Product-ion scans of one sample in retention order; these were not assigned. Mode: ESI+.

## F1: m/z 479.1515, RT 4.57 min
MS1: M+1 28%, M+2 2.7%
479.1508:7;97.0111:100

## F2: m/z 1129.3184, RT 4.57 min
430.0874:14;429.0858:23
418.9973:13;415.0386:16
360.0289:36;359.0287:88
356.0717:34;355.0703:87
344.9770:12;300.0623:37
299.0620:100;286.0105:12
285.0101:39;281.0519:14
240.0959:25;239.0953:87
226.0433:15;225.0433:54
221.0845:31;167.0556:52
149.0450:33;91.0580:41

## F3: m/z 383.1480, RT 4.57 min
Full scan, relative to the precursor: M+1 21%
383.1481:100;363.1419:14
343.1356:29;210.0903:1
81.0706:1

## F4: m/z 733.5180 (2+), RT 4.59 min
590.4497:3;431.3527:4
295.4245:3;250.2051:3
221.1394:10;219.1237:4
199.1256:4;184.0739:23
177.1123:45;175.0973:6
155.0992:8;146.0938:5
134.0902:4;133.0862:100
131.0710:12;124.0813:8
117.0913:16;115.0757:4
113.0600:5;111.1175:5
102.0680:9

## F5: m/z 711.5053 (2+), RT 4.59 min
1213.7770:3;705.5736:6
705.4344:7;313.3117:5
221.1390:9;199.1260:5
184.0736:5;177.1124:40
175.0966:7;174.1120:3
155.0990:7;146.0936:9
134.0889:4;133.0861:100
131.0703:7;124.0807:9
117.0915:14;102.0678:11

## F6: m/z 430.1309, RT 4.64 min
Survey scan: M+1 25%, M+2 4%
430.1313:6;97.0112:100

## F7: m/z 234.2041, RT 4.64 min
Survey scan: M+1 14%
234.2043:100;216.1407:1
73.0292:1

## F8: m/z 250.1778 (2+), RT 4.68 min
250.1767:88;232.1888:14
232.0764:5;204.1937:100
190.1776:3;176.1622:8
155.0163:14;119.0606:6
109.0652:5;96.0447:5
95.0372:8

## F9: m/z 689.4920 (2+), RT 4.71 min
702.0669:5;646.3824:4
313.3089:6;259.2263:5
221.1391:14;184.0739:11
177.1125:45;175.0966:6
155.0988:8;134.0895:4
133.0862:100;131.0710:7
124.0811:6;117.0913:15
111.1164:5;102.0679:15
97.1015:6

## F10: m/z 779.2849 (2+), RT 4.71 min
549.2278:4;345.1877:3
311.1277:3;295.1330:44
271.0967:14;267.1386:7
255.1017:26;251.1432:49
235.2088:3;234.2046:6
227.1063:5;211.1118:6
184.0736:5;151.0757:6
135.0806:100;133.0649:5
107.0499:4

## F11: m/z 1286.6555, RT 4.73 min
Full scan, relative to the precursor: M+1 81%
524.3719:62;506.3608:14
184.0736:100;104.1075:71

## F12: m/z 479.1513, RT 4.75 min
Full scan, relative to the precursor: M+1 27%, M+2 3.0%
479.1518:8;97.0112:100

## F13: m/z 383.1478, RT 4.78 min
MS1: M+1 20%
383.1482:100;363.1419:14
360.0283:1;343.1357:29
210.0904:1;109.1018:1
81.0705:1

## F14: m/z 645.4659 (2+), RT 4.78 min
381.3844:100;364.3578:23
221.1387:5;217.9651:4
217.9391:5;199.1264:4
177.1123:17;155.0998:4
133.0862:38;124.0808:4
117.1390:4;117.0913:4
102.0679:5;100.1125:28
89.0603:49

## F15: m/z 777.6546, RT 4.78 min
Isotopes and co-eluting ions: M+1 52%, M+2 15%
702.1852:3;702.0644:3
637.3097:4;617.4886:3
346.3319:7;250.1988:28
234.2044:100;233.1998:3
232.1879:6;206.2081:13
205.2019:14;204.1940:27
190.1772:5;184.0741:19
176.1626:7;162.1471:6
148.1312:5;106.0845:4
89.0602:9;65.0454:11
60.9182:8

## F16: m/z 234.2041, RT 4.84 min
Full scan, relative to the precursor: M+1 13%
234.2043:100;215.9634:1

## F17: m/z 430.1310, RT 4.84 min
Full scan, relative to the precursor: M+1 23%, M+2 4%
430.1320:6;97.0112:100

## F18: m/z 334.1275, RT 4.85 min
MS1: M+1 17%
334.1276:35;314.1212:75
294.1150:100;277.2168:4
274.1086:3;179.1432:5
123.0807:4;95.0860:3

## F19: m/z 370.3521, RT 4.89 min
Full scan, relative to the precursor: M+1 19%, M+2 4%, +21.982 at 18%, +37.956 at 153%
370.3521:100;352.3441:1
325.3303:1;296.3159:2
268.2636:1;99.0632:2
81.0527:1;63.0423:1

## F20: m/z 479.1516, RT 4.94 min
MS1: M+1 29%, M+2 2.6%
479.1518:8;215.3831:4
97.0112:100

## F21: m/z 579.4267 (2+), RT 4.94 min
523.2286:5;301.6820:5
271.9831:16;221.1393:7
215.1523:48;211.0947:4
199.1260:6;177.1125:28
155.0992:9;133.0861:74
131.0708:4;124.0816:5
123.0419:4;117.0916:9
102.0680:7;97.1019:7
95.0858:5;89.0603:100
87.0446:12;85.1015:14
83.0863:4;80.0550:8

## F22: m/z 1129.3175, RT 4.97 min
430.0907:17;429.0891:26
416.0374:11;415.0389:16
360.0284:37;359.0285:83
356.0708:35;355.0700:78
344.9756:17;300.0624:32
299.0617:100;286.0103:11
285.0096:40;281.0506:12
240.0958:25;239.0952:89
226.0434:14;225.0430:60
221.0846:28;167.0557:63
149.0450:30;91.0579:44

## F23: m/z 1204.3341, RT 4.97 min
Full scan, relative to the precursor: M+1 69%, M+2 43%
1187.3396:43;429.0908:15
415.0375:18;361.0271:21
360.0292:30;359.0288:83
357.0683:19;356.0720:27
355.0697:56;344.9779:15
301.0600:21;300.0624:35
299.0620:100;285.0096:32
281.0529:13;240.0953:17
239.0952:98;225.0431:64
221.0845:31;167.0556:54
149.0447:30;91.0579:34

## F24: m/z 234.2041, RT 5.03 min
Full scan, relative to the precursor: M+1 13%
234.2042:100;215.9676:1

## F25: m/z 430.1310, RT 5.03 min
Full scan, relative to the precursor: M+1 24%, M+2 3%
430.1317:5;97.0112:100

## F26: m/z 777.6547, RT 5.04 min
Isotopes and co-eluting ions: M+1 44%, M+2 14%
346.3301:4;250.1995:25
234.2042:100;233.2026:4
232.1892:5;216.1382:25
206.2097:8;205.2021:10
204.1938:35;190.1777:4
184.0739:17;176.1621:4
162.1466:6;148.1309:4
134.1153:4;89.0601:6
65.0455:8

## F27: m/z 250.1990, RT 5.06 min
250.1996:100;232.0766:2
204.1938:55;155.0164:4
119.0608:2;109.0651:2
95.0371:3

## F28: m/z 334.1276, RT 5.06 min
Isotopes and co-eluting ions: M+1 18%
334.1276:32;314.1213:72
294.1151:100;277.2162:5
274.1094:4;179.1433:5
123.0809:4;95.0861:3

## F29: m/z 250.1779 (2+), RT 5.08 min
250.1767:63;232.0758:3
215.0021:5;204.1937:100
155.0163:9;119.0607:4
109.0655:4;96.0451:4
95.0372:5

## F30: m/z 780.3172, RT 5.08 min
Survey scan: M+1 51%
763.2833:10;719.3009:10
625.2577:11;585.2300:9
549.2278:27;509.1965:28
465.2065:5;461.2488:6
295.1333:84;255.1019:85
251.1433:66;235.2082:7
234.2040:9;211.1125:14
204.1938:4;184.0736:38
161.0600:5;135.0807:100
133.0649:4;107.0495:4
60.9168:5;59.0500:3

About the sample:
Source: Danio rerio
MS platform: Thermo Q Exactive HF-X Orbitrap
Run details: genotype: tango2 mutant; time: 4 weeks; material: muscle; method: reversed phase C18, positive/negative switching, lipidomics; chromatography: Reversed phase; ACQUITY UPLC BEH C18 (100 x 2.1mm,1.7um)
Dataset: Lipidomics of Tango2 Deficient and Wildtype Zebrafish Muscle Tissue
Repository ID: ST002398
